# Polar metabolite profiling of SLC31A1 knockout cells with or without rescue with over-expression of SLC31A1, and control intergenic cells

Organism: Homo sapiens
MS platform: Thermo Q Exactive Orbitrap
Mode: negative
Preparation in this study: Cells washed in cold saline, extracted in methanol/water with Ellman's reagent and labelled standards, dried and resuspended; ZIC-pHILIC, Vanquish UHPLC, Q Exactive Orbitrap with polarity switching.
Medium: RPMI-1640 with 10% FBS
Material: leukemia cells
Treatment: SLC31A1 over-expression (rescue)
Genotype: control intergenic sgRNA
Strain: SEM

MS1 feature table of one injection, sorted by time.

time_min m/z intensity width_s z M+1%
2.11 385.150 5.1e5 11 - -
2.11 318.156 5.0e5 16 - -
2.11 383.183 4.8e5 12 - -
2.13 312.055 1.2e6 6 - -
2.13 506.161 1.1e6 5 1 23
2.16 501.269 6.5e5 6 1 25
2.30 362.993 1.6e6 3 1 15
2.30 426.937 9.3e5 6 1 16
2.30 171.066 4.6e6 11 1 9
2.30 422.997 3.7e6 8 1 19
2.30 377.142 3.6e6 4 1 15
2.30 226.108 3.2e6 14 1 11
2.30 379.007 3.0e6 8 1 17
2.30 238.108 2.9e6 4 1 8
2.30 223.109 2.5e6 5 - -
2.30 257.981 1.9e6 4 - -
2.30 333.092 1.9e6 5 1 14
2.30 192.049 1.7e6 5 - -
2.30 397.198 1.6e6 5 1 16
2.30 224.093 1.6e6 4 - -
2.30 227.092 1.4e6 4 - -
2.30 448.212 1.4e6 4 1 21
2.30 279.044 1.3e6 4 - -
2.30 260.129 1.1e6 5 1 21
2.30 306.985 1.0e6 5 - -
2.30 503.207 1.0e6 8 1 34
2.30 348.182 9.8e5 5 1 20
2.30 238.121 9.5e5 4 - -
2.30 232.924 9.4e5 3 - -
2.30 224.038 9.4e5 5 - -
2.30 244.119 9.1e5 5 - -
2.30 312.055 9.0e5 5 - -
2.30 547.964 8.6e5 5 - -
2.30 268.028 8.4e5 4 - -
2.30 311.169 8.2e5 5 - -
2.30 241.072 8.1e5 5 - -
2.30 197.996 8.0e5 8 - -
2.30 275.013 7.6e5 3 - -
2.30 243.087 7.1e5 5 - -
2.30 269.103 6.9e5 5 - -
2.30 255.135 6.9e5 14 - -
2.30 296.114 6.8e5 5 - -
2.30 408.169 6.4e5 5 - -
2.30 298.943 6.3e5 6 - -
2.30 254.103 6.3e5 4 - -
2.30 420.170 6.3e5 5 1 11
2.30 323.034 6.1e5 5 - -
2.30 454.175 6.0e5 5 1 8
2.30 380.186 5.9e5 5 - -
2.30 350.975 5.8e5 8 - -
2.30 139.007 5.7e5 8 - -
2.30 252.135 5.7e5 4 - -
2.30 253.119 5.7e5 5 - -
2.30 275.136 5.6e5 5 - -
2.30 355.140 5.5e5 5 1 9
2.30 240.088 5.4e5 5 - -
2.30 309.182 5.3e5 5 - -
2.30 312.145 5.3e5 5 - -
2.30 402.177 5.3e5 5 - -
2.30 117.036 5.3e5 37 - -
2.30 304.166 5.2e5 5 - -
2.30 259.106 5.0e5 5 - -
2.30 298.129 4.9e5 5 - -
2.33 102.056 5.3e6 32 - -
2.33 115.076 5.0e6 23 1 7
2.33 170.997 4.0e6 16 - -
2.33 140.072 4.0e6 8 1 10
2.33 168.050 3.1e6 78 - -
2.33 188.093 2.8e6 16 - -
2.33 170.082 2.4e6 42 - -
2.33 316.140 2.2e6 8 1 14
2.33 156.066 2.0e6 18 - -
2.33 117.056 2.0e6 51 - -
2.33 157.123 1.9e6 80 - -
2.33 213.077 1.7e6 8 - -
2.33 242.103 1.5e6 14 1 14
2.33 820.571 1.5e6 37 1 43
2.33 310.130 1.4e6 5 1 15
2.33 136.040 1.3e6 19 - -
2.33 199.097 1.3e6 10 - -
2.33 192.103 1.1e6 43 - -
2.33 220.018 1.1e6 4 - -
2.33 215.092 1.1e6 18 - -
2.33 848.602 1.0e6 37 - -
2.33 206.047 1.0e6 67 - -
2.33 135.945 1.0e6 14 - -
2.33 233.103 9.7e5 5 - -
2.33 182.046 9.7e5 18 - -
2.33 119.035 9.6e5 45 - -
2.33 196.098 8.4e5 21 - -
2.33 846.587 8.2e5 32 1 63
2.33 123.902 7.3e5 5 - -
2.33 180.103 6.8e5 8 - -
2.33 165.019 6.7e5 37 - -
2.33 143.071 6.5e5 37 - -
2.33 211.061 6.0e5 18 - -
2.33 113.061 5.4e5 29 - -
2.33 127.076 5.2e5 10 - -
2.33 177.042 5.2e5 8 - -
2.33 386.182 5.2e5 7 - -
2.33 329.124 5.0e5 5 - -
2.33 196.061 5.0e5 10 - -
2.33 168.066 5.0e5 11 - -
2.33 157.087 4.8e5 23 - -
2.38 83.025 4.3e6 19 - -
2.38 186.078 1.9e6 13 - -
2.38 232.924 1.8e6 5 - -
2.38 197.002 1.4e6 13 - -
2.38 154.947 1.2e6 5 - -
2.38 191.057 9.2e5 8 - -
2.38 366.035 8.8e5 6 - -
2.38 205.073 8.5e5 8 - -
2.38 228.089 8.4e5 4 - -
2.38 106.996 8.1e5 14 - -
2.38 225.089 7.9e5 4 - -
2.38 171.139 7.3e5 66 - -
2.38 243.100 6.9e5 4 - -
2.38 178.062 6.9e5 8 - -
2.38 176.046 6.9e5 8 - -
2.38 188.057 6.8e5 16 - -
2.38 123.999 6.6e5 16 - -
2.38 160.063 6.6e5 5 - -
2.38 178.054 6.2e5 18 - -
2.38 232.084 5.7e5 4 - -
2.38 135.031 5.5e5 8 - -
2.38 168.012 5.3e5 32 - -
2.38 239.104 5.1e5 4 - -
2.38 203.057 5.0e5 8 - -
2.44 129.056 3.8e6 24 - -
2.46 134.036 4.1e6 11 - -
2.46 131.036 3.7e6 11 - -
2.46 157.051 3.0e6 24 - -
2.46 232.925 2.9e6 4 - -
2.46 125.036 2.6e6 6 - -
2.46 107.025 2.5e6 6 - -
2.46 108.020 2.5e6 6 - -
2.46 161.047 2.2e6 11 - -
2.46 150.031 2.1e6 6 - -
2.46 119.025 2.1e6 6 - -
2.46 164.046 2.1e6 6 - -
2.46 123.020 1.9e6 6 - -
2.46 152.046 1.9e6 6 - -
2.46 120.020 1.6e6 13 - -
2.46 110.025 1.6e6 18 - -
2.46 138.031 1.6e6 6 - -
2.46 146.036 1.5e6 13 - -
2.46 113.036 1.4e6 6 - -
2.46 112.004 1.2e6 6 - -
2.46 140.046 1.2e6 6 - -
2.46 135.020 1.2e6 6 - -
2.46 114.020 1.2e6 6 - -
2.46 153.030 1.2e6 6 - -
2.46 180.041 1.1e6 6 - -
2.46 139.015 1.1e6 6 - -
2.46 151.051 1.1e6 6 - -
2.46 100.004 1.1e6 6 - -
2.46 147.031 1.1e6 6 - -
2.46 96.009 1.1e6 18 - -
2.46 149.035 1.0e6 6 - -
2.46 126.020 1.0e6 6 - -
2.46 117.020 9.2e5 8 - -
2.46 72.993 8.4e5 6 - -
2.46 232.084 8.3e5 5 - -
2.46 181.062 8.0e5 19 - -
2.46 230.068 7.5e5 5 - -
2.46 215.056 6.8e5 14 - -
2.46 93.009 6.6e5 6 - -
2.46 243.100 6.2e5 3 - -
2.46 246.100 6.0e5 5 - -
2.46 248.079 6.0e5 3 - -
2.46 229.084 5.9e5 5 - -
2.46 94.030 5.5e5 6 - -
2.46 235.084 5.2e5 3 - -
2.46 260.079 5.1e5 3 - -
2.46 241.084 5.0e5 6 - -
2.46 230.105 4.8e5 4 - -
2.46 234.063 4.8e5 3 - -
2.49 126.996 4.4e6 16 1 10
2.49 125.988 2.0e6 16 - -
2.49 127.985 6.9e5 13 - -
2.52 197.012 2.3e6 10 - -
2.52 201.972 2.2e6 13 - -
2.54 115.051 9.3e5 21 - -
2.54 93.035 8.5e5 37 - -
2.62 293.176 1.9e6 7 1 14
2.62 255.233 1.3e6 43 1 17
2.62 166.062 9.8e5 14 - -
2.62 225.089 7.4e5 3 - -
2.62 228.089 7.1e5 4 - -
2.62 232.084 6.3e5 4 - -
2.62 232.924 5.8e5 5 - -
2.62 151.040 4.9e5 14 - -
2.62 244.084 4.8e5 5 - -
2.62 237.089 4.8e5 4 - -
2.68 80.965 4.3e6 53 - -
2.68 118.904 2.8e6 10 - -
2.68 116.907 2.7e6 11 - -
2.68 160.897 1.2e6 11 - -
2.68 162.894 1.1e6 11 - -
2.68 155.035 8.4e5 31 - -
